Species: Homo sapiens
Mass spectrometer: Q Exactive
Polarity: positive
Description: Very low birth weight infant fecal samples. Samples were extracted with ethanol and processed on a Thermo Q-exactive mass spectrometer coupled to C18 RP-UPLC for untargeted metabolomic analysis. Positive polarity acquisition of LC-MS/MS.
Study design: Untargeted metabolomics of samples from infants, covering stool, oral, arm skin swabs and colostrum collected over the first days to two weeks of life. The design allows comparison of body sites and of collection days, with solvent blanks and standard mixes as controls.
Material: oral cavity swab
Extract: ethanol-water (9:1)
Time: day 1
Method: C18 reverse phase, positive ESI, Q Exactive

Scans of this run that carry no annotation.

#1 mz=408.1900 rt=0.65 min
85.029  0.023
167.070  1.000
168.074  0.083
181.085  0.024
193.086  0.050
211.097  0.133
229.107  0.101

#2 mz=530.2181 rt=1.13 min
137.060  0.859
138.063  0.063
140.068  0.062
167.070  1.000
168.073  0.086
193.083  0.022
267.120  0.111
268.125  0.021
269.098  0.023
285.167  0.251
299.146  0.042
303.122  0.074
315.123  0.055
333.134  0.023

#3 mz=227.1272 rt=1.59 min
71.049  0.179
93.070  0.229
95.049  0.264
95.086  0.162
97.065  0.194
99.044  0.312
101.023  0.164
107.086  0.298
109.065  0.300
109.101  0.812
121.101  0.253
123.080  0.339
125.060  1.000
127.112  0.199
139.075  0.155
149.096  0.322
151.075  0.180
151.112  0.165
163.112  0.175
167.070  0.739
167.107  0.403
178.063  0.183
181.086  0.268
181.122  0.193
191.107  0.179
209.081  0.257
209.117  0.210
227.126  0.730

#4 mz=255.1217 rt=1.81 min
93.070  0.165
95.049  0.193
97.065  0.149
99.044  0.455
109.065  0.512
111.080  0.334
121.065  0.228
121.101  0.161
123.080  0.164
125.060  0.261
131.086  0.161
133.101  0.157
135.044  0.474
135.080  0.154
139.075  0.150
149.096  0.262
153.091  0.155
159.080  0.318
173.096  0.262
177.091  0.667
191.107  0.557
195.101  0.216
201.091  0.156
219.102  1.000
220.105  0.142
237.112  0.920
238.115  0.149
255.121  0.636

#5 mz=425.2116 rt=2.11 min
71.049  0.057
83.049  0.061
85.065  0.055
93.070  0.069
95.049  0.108
95.086  0.059
97.065  0.065
99.044  0.120
107.085  0.079
109.065  0.103
109.101  0.046
111.080  0.054
123.080  0.114
125.059  0.059
125.096  0.089
127.075  0.073
135.080  0.068
137.060  0.048
139.075  0.066
149.096  0.065
151.075  0.050
153.091  0.056
165.091  0.059
167.070  0.076
167.107  0.048
181.050  0.059
407.204  0.111
425.212  1.000

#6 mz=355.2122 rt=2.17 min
71.049  0.351
81.070  0.374
83.049  0.278
85.065  0.286
93.070  0.408
95.049  0.529
95.085  0.399
97.065  0.405
99.044  0.730
107.085  0.563
109.065  0.668
111.080  0.333
119.085  0.323
123.080  0.632
125.060  0.465
125.096  0.596
135.080  0.522
137.060  0.533
137.096  0.308
149.096  0.421
151.076  0.302
153.091  0.489
165.055  0.402
165.091  0.429
319.153  0.276
319.190  0.328
337.162  0.282
355.209  1.000

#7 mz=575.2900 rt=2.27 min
93.070  0.023
95.049  0.027
99.044  0.029
107.085  0.027
109.065  0.032
109.101  0.027
121.065  0.025
123.044  0.065
123.080  0.024
125.060  0.026
125.096  0.032
137.060  0.032
139.075  0.028
149.097  0.027
151.039  0.037
165.091  0.026
167.070  0.035
177.054  0.028
181.050  0.072
207.065  0.029
247.132  0.033
275.128  0.035
291.120  1.000
292.123  0.158
293.138  0.066
305.133  0.025
307.151  0.967
308.155  0.138

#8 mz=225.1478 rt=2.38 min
71.049  0.252
81.070  0.157
85.065  0.129
93.070  0.171
95.049  0.344
95.085  0.198
97.065  0.186
99.044  0.440
105.070  0.143
107.085  0.208
109.065  0.234
109.101  0.135
111.080  0.257
119.085  0.211
121.101  0.205
123.080  0.261
137.096  0.287
139.075  0.234
147.117  0.198
149.096  0.318
161.096  0.153
165.127  0.243
167.107  0.173
189.127  0.189
191.107  0.259
207.138  1.000
208.142  0.147
225.147  0.961

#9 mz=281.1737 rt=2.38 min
71.049  0.195
81.070  0.219
93.070  0.237
95.049  0.180
95.085  0.303
97.065  0.154
99.044  0.350
99.080  0.149
105.070  0.178
107.049  0.187
107.085  0.239
109.065  0.209
109.101  0.177
111.080  0.178
119.085  0.188
121.101  0.161
123.080  0.241
125.060  0.249
133.101  0.174
135.080  0.214
137.096  0.190
165.091  0.241
183.102  0.180
195.101  0.158
205.122  0.161
245.153  0.224
263.164  0.325
281.172  1.000

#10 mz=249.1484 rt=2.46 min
69.034  0.285
81.070  0.418
93.070  0.488
95.049  0.346
95.086  0.347
97.065  0.298
99.044  0.841
105.070  0.431
107.086  0.442
109.065  0.591
119.086  0.478
121.065  0.407
121.101  0.413
123.080  1.000
131.086  0.569
133.101  0.401
135.080  0.428
145.101  0.741
147.117  0.337
149.096  0.324
161.096  0.469
163.112  0.553
171.117  0.615
173.096  0.518
189.128  0.544
191.107  0.831
213.128  0.313
231.138  0.764

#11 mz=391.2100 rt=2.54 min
59.050  0.199
71.049  0.124
81.070  0.145
83.049  0.114
85.065  0.128
93.070  0.145
95.049  0.173
95.086  0.161
97.065  0.146
99.044  0.262
107.086  0.208
109.065  0.207
111.080  0.144
121.101  0.122
123.080  0.182
125.060  0.124
125.096  0.239
127.075  0.125
135.080  0.123
141.091  0.144
149.096  0.130
151.075  0.136
153.091  0.122
165.091  0.135
167.070  0.121
183.102  0.173
373.197  0.117
391.210  1.000

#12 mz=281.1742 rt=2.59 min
71.049  0.479
81.070  0.585
93.070  0.482
95.049  0.554
95.085  0.543
99.044  0.849
107.049  0.588
107.085  0.584
109.065  1.000
111.080  0.458
119.086  0.449
123.080  0.582
125.096  0.490
127.112  0.680
133.101  0.510
135.080  0.500
137.096  0.448
147.080  0.443
151.112  0.426
153.091  0.501
161.096  0.741
177.091  0.487
179.107  0.472
203.106  0.716
245.154  0.534
263.128  0.567
263.164  0.600
281.173  0.916

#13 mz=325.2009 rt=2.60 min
71.049  0.645
81.070  0.367
85.065  0.436
93.070  0.465
95.049  0.431
95.085  0.507
97.065  0.345
99.044  0.829
101.060  0.698
107.085  0.472
109.065  0.661
111.080  0.306
113.060  0.778
119.085  0.375
121.101  0.310
123.080  0.696
125.096  0.414
133.101  0.376
135.080  0.365
137.096  0.363
149.096  0.355
161.096  0.344
165.091  0.416
179.107  0.306
183.102  0.763
289.179  0.483
307.190  0.458
325.198  1.000

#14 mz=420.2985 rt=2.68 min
59.050  0.384
67.054  0.565
81.070  0.952
83.086  0.385
93.070  0.729
95.049  0.527
95.085  0.808
97.065  0.557
99.044  0.618
105.070  0.403
107.085  0.830
109.065  0.588
109.101  0.773
111.080  0.463
119.085  0.555
121.101  0.538
123.080  0.599
125.096  0.845
133.101  0.625
135.080  0.412
141.091  0.394
149.096  0.511
159.117  0.495
167.070  0.419
177.127  0.391
229.143  1.000
269.174  0.949
275.200  0.734

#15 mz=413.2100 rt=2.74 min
71.049  0.167
81.070  0.158
93.070  0.190
95.049  0.233
95.085  0.222
97.065  0.162
99.044  0.339
107.086  0.239
109.065  0.195
109.101  0.160
111.080  0.164
119.086  0.139
121.101  0.157
123.080  0.227
125.060  0.138
125.096  0.313
127.075  0.166
127.112  0.173
133.101  0.137
135.080  0.158
143.107  0.142
149.096  0.161
153.091  0.167
155.107  0.144
163.112  0.130
183.102  0.148
209.117  0.244
413.214  1.000

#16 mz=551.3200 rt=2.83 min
69.034  0.158
71.049  0.140
81.070  0.211
83.049  0.145
93.070  0.185
95.049  0.216
95.086  0.206
97.065  0.224
99.044  0.225
107.085  0.256
109.065  0.248
109.101  0.178
111.080  0.156
119.086  0.141
121.101  0.150
123.080  0.262
125.096  0.429
133.101  0.164
135.081  0.140
149.096  0.178
153.091  0.138
163.112  0.163
165.091  0.139
184.073  0.231
189.112  0.161
227.127  0.322
245.137  0.178
551.323  1.000

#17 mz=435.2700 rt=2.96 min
67.055  0.519
81.070  0.649
85.065  0.389
93.070  0.654
95.049  0.477
95.085  0.591
97.065  0.563
97.101  0.402
99.044  0.607
99.080  0.461
107.085  0.690
109.065  0.528
109.101  0.520
123.080  0.502
125.096  0.905
133.101  0.407
135.080  0.402
153.091  0.397
163.112  0.440
165.091  0.407
189.112  0.387
193.122  0.614
227.127  0.656
251.125  0.386
291.193  1.000
293.135  0.515
319.151  0.539
417.265  0.762

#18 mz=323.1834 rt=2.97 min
71.049  0.439
81.070  0.438
83.049  0.345
85.065  0.413
93.070  0.578
95.049  0.437
95.085  0.559
97.065  0.358
99.044  0.775
99.080  0.408
105.070  0.321
107.085  0.481
109.065  0.536
111.080  0.320
119.085  0.342
121.101  0.330
123.080  0.571
125.096  0.422
133.101  0.403
135.080  0.500
137.096  0.348
147.117  0.334
149.096  0.417
153.091  0.469
167.070  0.417
287.163  0.499
305.174  0.593
323.183  1.000

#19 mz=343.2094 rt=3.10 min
67.054  0.286
71.086  0.345
81.070  0.537
93.070  0.504
95.049  0.305
95.085  0.690
97.065  0.369
97.101  0.339
99.044  0.317
99.080  0.428
105.033  0.307
107.085  0.517
109.065  0.315
109.101  0.427
111.080  0.293
119.085  0.327
121.101  0.404
123.080  0.626
125.096  0.617
137.096  0.342
155.107  0.467
163.075  0.413
167.107  0.275
209.117  0.344
273.184  0.286
291.195  0.623
309.204  0.469
343.210  1.000

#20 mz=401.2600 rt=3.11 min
55.055  0.421
67.055  0.391
69.070  0.393
71.049  0.401
81.070  0.725
83.086  0.537
93.070  0.594
95.049  0.417
95.086  0.652
97.065  0.503
97.101  0.661
99.044  0.613
99.080  0.354
107.086  0.729
109.065  0.395
109.101  0.634
111.080  0.507
119.086  0.368
121.101  0.647
123.080  0.522
125.096  1.000
133.101  0.431
137.096  0.397
139.112  0.550
141.091  0.405
149.096  0.393
155.107  0.368
183.102  0.356

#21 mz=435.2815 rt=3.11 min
81.070  0.153
83.086  0.211
93.070  0.151
95.085  0.149
97.101  0.152
99.044  0.159
107.085  0.156
109.065  0.105
109.101  0.217
111.080  0.149
121.101  0.111
123.080  0.105
123.117  0.137
125.096  0.295
127.075  0.113
133.101  0.136
153.091  0.111
175.096  0.176
187.133  0.099
189.112  0.172
213.112  0.232
227.128  0.178
231.122  0.259
243.159  0.154
245.138  0.155
399.239  0.197
401.255  0.109
435.279  1.000

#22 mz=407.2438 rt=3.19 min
67.055  0.150
71.049  0.140
81.070  0.219
93.070  0.209
95.049  0.154
95.085  0.295
97.065  0.128
99.044  0.228
99.080  0.175
107.085  0.238
109.065  0.178
109.101  0.238
111.080  0.136
119.085  0.151
121.101  0.154
123.080  0.220
125.096  0.281
127.112  0.158
133.101  0.138
135.080  0.165
149.096  0.150
153.091  0.115
155.107  0.162
165.091  0.143
173.117  0.139
251.125  0.148
333.203  0.132
407.244  1.000

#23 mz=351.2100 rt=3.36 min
67.055  0.213
71.086  0.252
79.054  0.162
81.070  0.339
85.065  0.160
93.070  0.310
95.086  0.383
99.044  0.239
99.080  0.307
105.070  0.168
107.086  0.283
109.065  0.236
109.101  0.208
111.080  0.158
119.086  0.245
121.101  0.214
123.080  0.212
125.096  0.221
133.101  0.221
135.080  0.161
135.117  0.157
145.101  0.153
147.117  0.177
149.096  0.151
151.112  0.174
163.112  0.158
333.206  0.196
351.214  1.000

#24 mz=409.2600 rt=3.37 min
71.049  0.136
81.070  0.156
83.049  0.114
85.065  0.106
93.070  0.167
95.049  0.132
95.085  0.221
97.065  0.107
99.044  0.251
99.080  0.115
107.085  0.193
109.065  0.166
109.101  0.164
119.086  0.112
121.101  0.124
123.080  0.175
125.096  0.194
127.075  0.117
127.112  0.180
133.101  0.122
135.080  0.128
147.117  0.100
149.096  0.114
151.112  0.107
155.107  0.113
163.112  0.107
165.091  0.114
409.259  1.000

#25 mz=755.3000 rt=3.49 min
79.054  0.377
81.070  0.662
83.049  0.541
91.054  0.499
93.070  0.743
95.049  1.000
95.085  0.440
97.065  0.367
105.070  0.502
107.085  0.593
109.065  0.576
117.069  0.342
119.086  0.431
123.080  0.478
125.096  0.710
129.070  0.352
131.086  0.672
133.101  0.395
135.080  0.444
143.086  0.393
145.101  0.506
147.080  0.358
149.096  0.384
169.101  0.475
195.117  0.714
227.127  0.394
253.159  0.607
755.303  0.396

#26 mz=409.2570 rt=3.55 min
69.070  0.236
71.049  0.291
81.070  0.305
89.060  0.252
93.070  0.303
95.049  0.220
95.086  0.409
97.065  0.208
99.044  0.564
99.080  0.265
107.086  0.365
109.065  0.331
109.101  0.290
119.086  0.232
121.101  0.241
123.080  0.337
125.096  0.367
127.112  0.344
133.101  0.221
135.080  0.229
137.096  0.217
149.096  0.250
155.107  0.232
161.096  0.267
165.091  0.276
183.102  0.256
195.123  0.214
409.260  1.000

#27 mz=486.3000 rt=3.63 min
71.049  0.371
81.070  0.859
93.070  0.746
95.049  0.619
95.085  1.000
97.065  0.636
99.044  0.680
99.080  0.410
107.086  0.900
109.065  0.494
109.101  0.663
111.080  0.542
119.085  0.458
121.101  0.516
123.080  0.706
125.096  0.897
127.075  0.374
127.112  0.406
133.101  0.565
135.080  0.404
135.117  0.434
137.096  0.410
141.091  0.739
145.101  0.417
149.096  0.444
151.112  0.445
153.091  0.432
163.112  0.524

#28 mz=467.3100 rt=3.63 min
71.049  0.446
81.070  0.736
85.065  0.430
93.070  0.671
95.049  0.530
95.085  1.000
97.065  0.446
99.044  0.937
99.080  0.477
107.085  0.871
109.065  0.636
109.101  0.651
111.080  0.523
119.085  0.528
121.101  0.561
123.080  0.729
125.096  0.709
133.101  0.492
135.080  0.510
137.096  0.494
145.101  0.446
149.096  0.476
151.112  0.438
155.107  0.424
163.112  0.484
165.091  0.545
205.123  0.462
223.133  0.667

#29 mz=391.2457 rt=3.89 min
57.070  0.056
59.050  0.072
69.070  0.060
71.086  0.078
81.070  0.102
83.049  0.054
83.086  0.062
85.065  0.058
93.070  0.094
95.085  0.114
97.101  0.053
99.044  0.068
99.080  0.086
107.086  0.089
109.065  0.073
109.101  0.088
111.080  0.060
121.101  0.059
123.080  0.070
125.096  0.085
133.101  0.068
135.080  0.060
149.023  0.128
149.060  0.061
151.112  0.063
193.122  0.054
251.164  0.097
391.246  1.000

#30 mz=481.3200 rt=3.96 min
71.086  0.111
81.070  0.182
93.070  0.176
95.049  0.108
95.086  0.200
97.065  0.100
99.044  0.128
99.080  0.136
107.086  0.196
109.065  0.117
109.101  0.150
111.080  0.103
119.086  0.121
121.101  0.132
123.080  0.166
125.096  0.202
127.112  0.106
133.101  0.167
135.080  0.102
135.117  0.106
147.117  0.104
149.096  0.109
151.112  0.111
153.091  0.112
163.112  0.103
165.091  0.106
183.102  0.143
481.317  1.000
